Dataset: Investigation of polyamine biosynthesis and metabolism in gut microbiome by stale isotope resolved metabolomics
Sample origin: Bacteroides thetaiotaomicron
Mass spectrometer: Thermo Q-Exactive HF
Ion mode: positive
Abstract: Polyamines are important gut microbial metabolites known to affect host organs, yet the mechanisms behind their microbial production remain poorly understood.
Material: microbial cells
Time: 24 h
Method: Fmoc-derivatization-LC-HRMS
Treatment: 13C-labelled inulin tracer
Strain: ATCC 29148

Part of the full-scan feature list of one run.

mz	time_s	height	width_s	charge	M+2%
806.2931	561	1.5e6	14	-	-
451.1538	561	1.4e6	9	-	-
427.2191	561	1.3e6	3	-	-
405.1781	561	1.2e6	5	-	-
142.0652	561	1.1e6	11	-	-
103.9560	561	8.4e5	21	-	-
77.0390	561	2.0e6	5	-	-
225.1022	561	1.3e6	8	-	-
115.0546	561	9.7e5	12	-	-
438.1497	561	7.6e5	7	-	-
380.1497	561	7.3e5	18	-	-
465.1213	562	4.9e6	11	-	-
383.1751	562	4.8e6	11	-	-
231.0764	562	4.0e6	10	-	-
170.0600	562	2.3e6	9	-	-
426.1568	562	2.2e6	5	2	-
382.3677	562	1.3e6	10	-	-
180.0848	562	1.2e6	6	-	-
121.0555	562	1.1e6	11	-	-
875.3028	562	8.2e5	5	-	-
91.5429	562	7.9e5	10	-	-
121.0597	563	5.1e6	4	-	-
144.0808	563	4.8e6	12	-	-
250.0903	563	4.2e6	10	-	-
179.0759	563	4.1e6	3	-	-
592.7135	563	2.7e6	19	-	-
805.7916	563	2.7e6	7	-	-
182.0687	563	2.4e6	13	-	-
873.2994	563	2.2e6	11	2	-
182.0897	563	2.0e6	6	-	-
853.3225	563	1.9e6	8	1	-
203.0814	563	1.9e6	11	-	-
187.0867	563	1.6e6	10	-	-
397.2394	563	1.4e6	18	-	-
838.7925	563	1.4e6	15	2	-
143.0731	563	1.3e6	8	-	-
353.1858	563	1.2e6	21	-	-
332.2796	563	1.1e6	7	-	-
84.9603	563	9.0e5	5	-	-
460.0842	563	8.0e5	30	-	-
